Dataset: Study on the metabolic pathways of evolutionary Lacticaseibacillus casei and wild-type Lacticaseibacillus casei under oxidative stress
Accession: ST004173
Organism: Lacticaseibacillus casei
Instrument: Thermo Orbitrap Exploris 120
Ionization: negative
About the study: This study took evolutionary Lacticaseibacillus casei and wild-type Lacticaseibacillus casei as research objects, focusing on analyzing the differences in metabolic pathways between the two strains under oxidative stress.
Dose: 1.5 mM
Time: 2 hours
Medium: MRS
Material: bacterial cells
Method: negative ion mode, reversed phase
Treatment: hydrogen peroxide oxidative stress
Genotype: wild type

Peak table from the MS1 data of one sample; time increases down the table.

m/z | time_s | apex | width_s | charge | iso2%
302.1516 | 209 | 5.4e5 | 2 | - | -
564.2317 | 209 | 5.3e5 | 5 | - | -
243.0989 | 209 | 5.3e5 | 4 | - | -
440.2155 | 209 | 5.1e5 | 3 | - | -
585.2677 | 209 | 5.1e5 | 2 | - | -
427.2564 | 209 | 4.9e5 | 3 | - | -
327.1353 | 209 | 4.9e5 | 1 | - | -
646.2567 | 209 | 4.8e5 | 3 | - | -
910.9158 | 209 | 4.7e5 | 3 | 2 | -
606.7637 | 209 | 4.6e5 | 2 | 2 | -
511.2892 | 209 | 3.3e6 | 2 | 1 | -
304.1042 | 209 | 1.1e6 | 7 | - | -
525.3048 | 209 | 1.1e6 | 2 | 1 | -
334.1178 | 209 | 7.1e5 | 4 | - | -
519.2672 | 209 | 5.2e5 | 4 | - | -
247.0726 | 209 | 4.7e5 | 3 | - | -
501.2571 | 209 | 1.1e6 | 3 | - | -
479.2152 | 209 | 8.4e5 | 2 | 1 | -
197.0934 | 209 | 6.7e5 | 2 | - | -
715.2790 | 210 | 2.3e6 | 2 | 1 | 14
300.0992 | 210 | 1.6e6 | 2 | 1 | -
243.1717 | 210 | 8.7e5 | 2 | - | -
413.2408 | 210 | 6.2e5 | 3 | - | -
588.7461 | 210 | 6.2e5 | 2 | 2 | -
567.2791 | 210 | 1.6e6 | 2 | 1 | -
691.3430 | 210 | 1.5e6 | 2 | 1 | -
202.0723 | 210 | 1.2e6 | 3 | - | -
882.3563 | 210 | 6.5e5 | 2 | 1 | -
358.1773 | 210 | 6.0e5 | 3 | - | -
305.0704 | 210 | 3.0e6 | 2 | 1 | -
169.9919 | 210 | 2.3e6 | 2 | - | -
275.1040 | 210 | 1.4e6 | 2 | 1 | -
772.3810 | 210 | 1.2e6 | 2 | 2 | -
225.0408 | 210 | 5.5e5 | 2 | - | -
477.1627 | 210 | 5.4e5 | 2 | - | -
633.2906 | 210 | 5.2e5 | 3 | 1 | -
364.1879 | 210 | 4.2e5 | 4 | - | -
383.1942 | 210 | 4.1e5 | 6 | - | -
483.2465 | 210 | 3.5e6 | 2 | 1 | -
207.0301 | 210 | 2.9e6 | 2 | 1 | -
634.2566 | 210 | 2.1e6 | 4 | 1 | 11
277.0963 | 210 | 1.4e6 | 2 | 1 | 32
342.1671 | 210 | 1.2e6 | 2 | 1 | -
126.0020 | 210 | 9.1e5 | 2 | - | -
844.4347 | 210 | 6.9e5 | 2 | 1 | -
197.1298 | 210 | 5.3e5 | 2 | - | -
736.3914 | 210 | 4.5e5 | 3 | 1 | -
642.3479 | 210 | 4.0e5 | 2 | - | -
721.3175 | 211 | 2.8e6 | 2 | 1 | 11
356.0989 | 211 | 1.2e6 | 2 | - | -
915.4242 | 211 | 8.4e5 | 3 | 1 | -
350.1723 | 211 | 8.1e5 | 2 | 1 | -
770.3591 | 211 | 6.6e5 | 3 | - | -
502.2682 | 211 | 5.2e5 | 2 | 1 | -
455.2514 | 211 | 4.3e5 | 6 | - | -
542.2476 | 211 | 7.8e5 | 2 | 1 | -
508.2414 | 211 | 6.9e5 | 3 | - | -
439.2206 | 211 | 1.4e6 | 2 | 1 | -
173.0933 | 211 | 1.3e6 | 2 | - | -
130.0875 | 211 | 1.1e6 | 3 | - | -
491.1790 | 211 | 5.5e5 | 3 | - | -
858.4016 | 212 | 3.0e6 | 2 | 1 | 11
320.1619 | 212 | 2.0e6 | 2 | 1 | -
328.2245 | 212 | 1.7e6 | 3 | 1 | -
312.1568 | 212 | 1.2e6 | 2 | - | -
300.1357 | 212 | 1.0e6 | 3 | - | -
565.2633 | 212 | 7.8e5 | 2 | 1 | -
427.2199 | 212 | 7.8e5 | 3 | 1 | -
482.2989 | 212 | 6.9e5 | 2 | 1 | -
492.2575 | 212 | 6.7e5 | 3 | 1 | -
406.1390 | 212 | 5.5e5 | 2 | 1 | 37
721.3542 | 212 | 5.4e5 | 2 | - | -
520.2517 | 212 | 4.9e5 | 3 | - | -
326.1725 | 212 | 2.3e6 | 2 | 1 | -
674.3165 | 212 | 1.8e6 | 2 | 1 | -
75.8203 | 212 | 6.0e5 | 2 | - | -
364.2012 | 212 | 5.8e5 | 2 | - | -
448.2312 | 212 | 5.7e5 | 3 | - | -
334.1775 | 212 | 5.5e5 | 2 | - | -
705.3951 | 212 | 5.0e5 | 3 | - | -
535.2406 | 212 | 4.9e5 | 3 | - | -
892.4550 | 212 | 2.4e6 | 2 | 2 | -
362.1492 | 212 | 7.8e5 | 2 | 1 | 39
385.2462 | 212 | 4.4e5 | 3 | - | -
357.2145 | 212 | 1.6e6 | 5 | 1 | -
178.0511 | 212 | 1.3e6 | 2 | - | -
652.3683 | 212 | 8.4e5 | 4 | 1 | -
287.1251 | 212 | 7.5e5 | 7 | - | -
344.1829 | 212 | 6.1e5 | 3 | - | -
210.0774 | 212 | 5.5e5 | 2 | - | -
70.3700 | 212 | 4.9e5 | 4 | - | -
315.1201 | 213 | 2.3e6 | 4 | 1 | -
573.2896 | 213 | 8.1e5 | 2 | 1 | -
584.2136 | 213 | 6.5e5 | 2 | - | -
415.1991 | 213 | 6.2e5 | 3 | 1 | -
477.1973 | 213 | 4.4e5 | 2 | - | -
665.3277 | 213 | 4.3e5 | 2 | - | -
723.3694 | 213 | 4.1e5 | 2 | 1 | -
362.1358 | 213 | 4.1e5 | 3 | - | -
330.2038 | 213 | 3.4e6 | 4 | 1 | -
358.1985 | 213 | 2.0e6 | 5 | 1 | -
378.1673 | 213 | 8.3e5 | 2 | 1 | 27
366.1804 | 213 | 5.3e5 | 2 | - | -
462.2466 | 213 | 4.4e5 | 4 | - | -
626.3525 | 213 | 2.4e6 | 2 | 1 | -
441.2360 | 213 | 1.6e6 | 4 | 1 | -
589.2377 | 213 | 1.0e6 | 2 | 2 | -
371.2302 | 213 | 9.0e5 | 5 | - | -
202.9754 | 213 | 7.7e5 | 3 | - | -
83.7094 | 213 | 5.2e5 | 2 | - | -
233.0571 | 213 | 4.8e5 | 3 | - | -
751.4367 | 213 | 4.6e5 | 2 | 1 | -
340.2244 | 213 | 4.1e5 | 4 | - | -
657.3261 | 214 | 2.7e6 | 3 | 1 | 11
884.4572 | 214 | 1.8e6 | 3 | 2 | -
344.2191 | 214 | 1.3e6 | 5 | - | -
404.1467 | 214 | 8.5e5 | 2 | 1 | -
696.3461 | 214 | 7.1e5 | 2 | 2 | -
673.3407 | 214 | 5.6e5 | 2 | 1 | -
421.2090 | 214 | 5.5e5 | 3 | - | -
366.1462 | 214 | 5.4e5 | 2 | - | -
577.2639 | 214 | 9.5e5 | 2 | 1 | 32
350.1851 | 214 | 7.4e5 | 3 | - | -
392.1829 | 214 | 6.0e5 | 3 | - | -
452.2155 | 214 | 5.7e5 | 4 | - | -
449.2045 | 214 | 4.9e5 | 4 | - | -
602.3065 | 214 | 1.1e6 | 2 | 1 | -
556.3371 | 214 | 7.2e5 | 2 | - | -
342.2399 | 214 | 5.7e5 | 2 | - | -
273.0882 | 214 | 5.2e5 | 2 | - | -
756.3349 | 214 | 5.1e5 | 2 | 1 | -
567.3156 | 214 | 4.9e5 | 6 | - | -
407.1458 | 214 | 4.2e5 | 2 | - | -
470.2624 | 214 | 3.3e6 | 4 | 1 | -
766.3750 | 214 | 2.5e6 | 2 | 2 | -
304.1152 | 214 | 1.3e6 | 2 | 1 | -
197.1297 | 214 | 1.3e6 | 2 | - | -
598.2158 | 214 | 1.1e6 | 3 | 1 | -
542.3205 | 214 | 1.0e6 | 2 | 1 | -
242.1168 | 214 | 6.5e5 | 2 | - | -
336.1699 | 214 | 6.0e5 | 3 | - | -
188.0929 | 214 | 5.4e5 | 2 | - | -
431.2303 | 215 | 2.1e6 | 3 | 1 | -
400.2091 | 215 | 1.7e6 | 2 | 1 | -
473.2258 | 215 | 1.2e6 | 3 | 1 | 31
819.3732 | 215 | 1.1e6 | 2 | 1 | 17
390.1307 | 215 | 1.0e6 | 3 | 1 | -
562.2521 | 215 | 8.2e5 | 2 | 1 | -
737.3484 | 215 | 6.3e5 | 3 | 1 | -
667.4027 | 215 | 6.1e5 | 1 | 1 | -
611.3779 | 215 | 5.3e5 | 2 | 1 | -
468.2829 | 215 | 4.3e5 | 2 | - | -
614.3414 | 215 | 4.2e5 | 2 | - | -
372.2141 | 215 | 3.3e6 | 3 | 1 | -
559.2164 | 215 | 5.4e5 | 3 | - | -
535.2412 | 215 | 4.7e5 | 2 | - | -
908.4759 | 215 | 4.5e5 | 1 | - | -
293.1145 | 215 | 2.2e6 | 2 | 1 | -
332.1255 | 215 | 2.0e6 | 4 | - | -
229.1559 | 215 | 1.2e6 | 2 | - | -
74.0390 | 215 | 9.6e5 | 2 | - | -
391.1982 | 215 | 7.3e5 | 2 | 1 | -
435.2247 | 215 | 4.5e5 | 2 | - | -
387.2252 | 215 | 4.1e5 | 5 | - | -
227.0134 | 216 | 2.1e6 | 2 | 1 | -
243.1352 | 216 | 1.4e6 | 3 | 1 | -
537.2691 | 216 | 6.5e5 | 2 | - | -
651.2996 | 216 | 6.2e5 | 3 | 1 | -
611.2585 | 216 | 5.7e5 | 2 | - | -
494.2988 | 216 | 4.6e5 | 3 | - | -
751.3643 | 216 | 2.1e6 | 2 | 1 | -
645.2896 | 216 | 1.3e6 | 3 | 1 | -
771.3688 | 216 | 1.3e6 | 3 | 1 | -
684.3856 | 216 | 1.1e6 | 2 | 1 | -
356.1828 | 216 | 1.1e6 | 5 | 1 | -
525.3046 | 216 | 9.3e5 | 2 | 1 | -
667.8347 | 216 | 6.5e5 | 2 | - | -
480.2831 | 216 | 6.4e5 | 2 | - | -
491.2152 | 216 | 3.4e6 | 2 | 1 | 4
249.0883 | 216 | 1.2e6 | 2 | - | -
417.2145 | 216 | 1.1e6 | 3 | 1 | -
631.3200 | 216 | 8.9e5 | 2 | 1 | -
409.2095 | 216 | 7.6e5 | 4 | - | -
527.1921 | 216 | 6.5e5 | 2 | 1 | 32
819.4269 | 216 | 5.0e5 | 3 | 1 | -
440.2149 | 216 | 4.9e5 | 3 | - | -
650.2504 | 216 | 4.8e5 | 4 | 1 | -
842.4058 | 216 | 4.6e5 | 2 | 1 | -
607.2738 | 216 | 4.2e5 | 2 | - | -
230.0672 | 216 | 4.2e5 | 2 | - | -
621.2901 | 216 | 1.9e6 | 2 | 1 | 35
404.1467 | 216 | 8.4e5 | 2 | - | -
454.2671 | 216 | 4.7e5 | 5 | - | -
519.2665 | 216 | 4.6e5 | 3 | - | -
157.0508 | 216 | 4.0e5 | 2 | - | -
461.1681 | 217 | 3.1e6 | 4 | - | -
372.1781 | 217 | 5.1e5 | 3 | - | -
836.4322 | 217 | 3.0e6 | 2 | 1 | 13
478.2311 | 217 | 1.9e6 | 2 | 1 | -
488.2520 | 217 | 1.3e6 | 2 | - | -
